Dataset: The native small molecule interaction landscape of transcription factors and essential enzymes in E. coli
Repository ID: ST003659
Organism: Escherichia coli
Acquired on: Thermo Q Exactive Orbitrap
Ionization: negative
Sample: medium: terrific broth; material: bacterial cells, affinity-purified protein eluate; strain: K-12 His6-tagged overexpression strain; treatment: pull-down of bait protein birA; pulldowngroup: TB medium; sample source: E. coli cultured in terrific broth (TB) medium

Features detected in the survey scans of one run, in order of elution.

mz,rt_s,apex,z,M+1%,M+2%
181.086,518,7.4e4,-,-,-
141.091,518,7.0e4,-,-,-
246.106,519,8.9e4,-,-,-
172.097,519,7.9e4,-,-,-
402.006,520,1.0e5,-,-,-
413.217,522,8.5e4,-,-,-
374.272,523,9.7e4,-,-,-
401.181,523,7.8e4,-,-,-
482.304,524,8.1e4,-,-,-
525.219,525,1.2e5,-,-,-
302.985,526,1.2e5,-,-,-
151.987,526,1.1e5,-,-,-
325.129,526,1.1e5,-,-,-
168.019,526,1.0e5,-,-,-
200.985,526,8.8e4,-,-,-
385.186,527,1.2e5,-,-,-
535.312,527,1.1e5,-,-,-
275.149,527,1.1e5,-,-,-
169.016,527,1.1e5,-,-,-
229.144,527,1.1e5,-,-,-
401.254,527,1.1e5,-,-,-
556.303,527,1.0e5,-,-,-
196.061,527,1.0e5,-,-,-
195.102,527,1.0e5,-,-,-
240.058,527,9.9e4,-,-,-
122.023,527,9.8e4,-,-,-
281.103,527,8.8e4,-,-,-
191.107,527,8.6e4,-,-,-
138.018,527,8.0e4,-,-,-
333.155,527,8.0e4,-,-,-
551.343,528,1.1e5,-,-,-
216.087,528,8.9e4,-,-,-
178.993,530,1.1e5,-,-,-
389.181,530,9.5e4,-,-,-
387.166,531,1.1e5,-,-,-
152.985,533,1.2e5,-,-,-
203.055,533,1.1e5,-,-,-
247.118,533,8.7e4,-,-,-
355.140,534,1.0e5,-,-,-
339.181,534,9.2e4,-,-,-
153.018,534,8.5e4,-,-,-
227.165,535,1.1e5,-,-,-
544.299,535,1.1e5,-,-,-
461.257,535,1.1e5,-,-,-
261.134,535,1.1e5,-,-,-
165.055,535,1.0e5,-,-,-
185.100,535,1.0e5,-,-,-
529.267,535,9.5e4,-,-,-
171.084,537,9.6e4,-,-,-
243.051,538,1.1e5,-,-,-
315.181,538,9.8e4,-,-,-
196.024,538,8.1e4,-,-,-
369.155,541,1.1e5,-,-,-
277.129,541,9.8e4,-,-,-
199.133,542,1.2e5,-,-,-
127.002,542,1.2e5,-,-,-
226.071,542,1.1e5,-,-,-
172.097,544,1.0e5,-,-,-
361.186,544,9.1e4,-,-,-
746.462,544,9.0e4,-,-,-
339.144,544,8.8e4,-,-,-
169.016,544,8.2e4,-,-,-
274.138,546,9.9e4,-,-,-
389.181,546,8.8e4,-,-,-
361.150,547,7.7e4,-,-,-
207.138,548,1.2e5,-,-,-
163.075,548,9.1e4,-,-,-
216.095,549,1.2e5,-,-,-
261.134,549,8.4e4,-,-,-
325.129,551,1.1e5,-,-,-
165.018,551,8.0e4,-,-,-
425.231,552,1.1e5,-,-,-
402.006,553,1.0e5,-,-,-
303.108,554,1.2e5,-,-,-
130.050,554,1.1e5,-,-,-
153.018,554,9.4e4,-,-,-
189.076,554,8.3e4,-,-,-
371.065,555,1.0e5,-,-,-
327.108,556,1.0e5,-,-,-
528.247,557,1.2e5,-,-,-
311.114,557,1.1e5,-,-,-
203.055,557,1.1e5,-,-,-
131.034,559,1.2e5,-,-,-
299.186,559,1.1e5,-,-,-
355.176,559,1.0e5,-,-,-
194.081,559,9.9e4,-,-,-
174.076,559,9.9e4,-,-,-
369.241,559,9.3e4,-,-,-
283.082,559,9.1e4,-,-,-
279.163,560,1.2e5,-,-,-
485.212,560,1.1e5,-,-,-
130.991,560,1.1e5,-,-,-
387.166,560,1.1e5,-,-,-
134.864,560,1.1e5,-,-,-
257.066,560,1.0e5,-,-,-
281.103,560,1.0e5,-,-,-
479.286,560,9.9e4,-,-,-
355.140,560,9.4e4,-,-,-
125.899,560,9.1e4,-,-,-
369.155,561,9.8e4,-,-,-
247.118,561,9.8e4,-,-,-
491.322,562,9.8e4,-,-,-
587.255,563,1.0e5,-,-,-
477.343,563,1.0e5,-,-,-
415.197,564,9.6e4,-,-,-
124.998,566,1.0e5,-,-,-
231.050,566,9.3e4,-,-,-
156.894,567,1.2e5,-,-,-
373.150,567,1.1e5,-,-,-
169.069,567,1.1e5,-,-,-
194.045,567,1.1e5,-,-,-
423.420,567,1.0e5,-,-,-
227.055,567,9.8e4,-,-,-
136.942,568,9.0e4,-,-,-
429.212,568,7.8e4,-,-,-
138.055,570,6.9e4,-,-,-
165.054,571,1.1e5,-,-,-
361.150,573,1.1e5,-,-,-
339.290,573,9.4e4,-,-,-
319.139,573,9.1e4,-,-,-
179.045,574,1.3e5,-,-,-
287.077,574,9.2e4,-,-,-
205.046,575,1.0e5,-,-,-
325.129,576,1.1e5,-,-,-
327.108,576,1.1e5,-,-,-
283.191,576,1.1e5,-,-,-
477.342,576,1.1e5,-,-,-
355.176,576,1.0e5,-,-,-
139.006,576,8.8e4,-,-,-
399.165,576,8.7e4,-,-,-
275.149,577,1.2e5,-,-,-
821.457,577,1.1e5,-,-,-
125.899,577,1.0e5,-,-,-
134.864,577,1.0e5,-,-,-
511.276,577,9.9e4,-,-,-
521.314,578,9.9e4,-,-,-
341.124,581,1.2e5,-,-,-
389.181,581,1.1e5,-,-,-
387.166,582,1.0e5,-,-,-
675.326,582,9.8e4,-,-,-
169.069,582,9.2e4,-,-,-
294.182,583,9.9e4,-,-,-
223.097,583,8.8e4,-,-,-
143.047,584,1.0e5,-,-,-
136.942,585,1.1e5,-,-,-
587.255,585,9.5e4,-,-,-
241.063,588,1.2e5,-,-,-
298.047,588,1.2e5,-,-,-
152.967,588,1.2e5,-,-,-
227.165,588,1.1e5,-,-,-
563.343,588,1.0e5,-,-,-
402.006,589,1.2e5,-,-,-
311.114,589,1.0e5,-,-,-
373.045,591,1.2e5,-,-,-
541.323,592,8.8e4,-,-,-
236.096,595,1.2e5,-,-,-
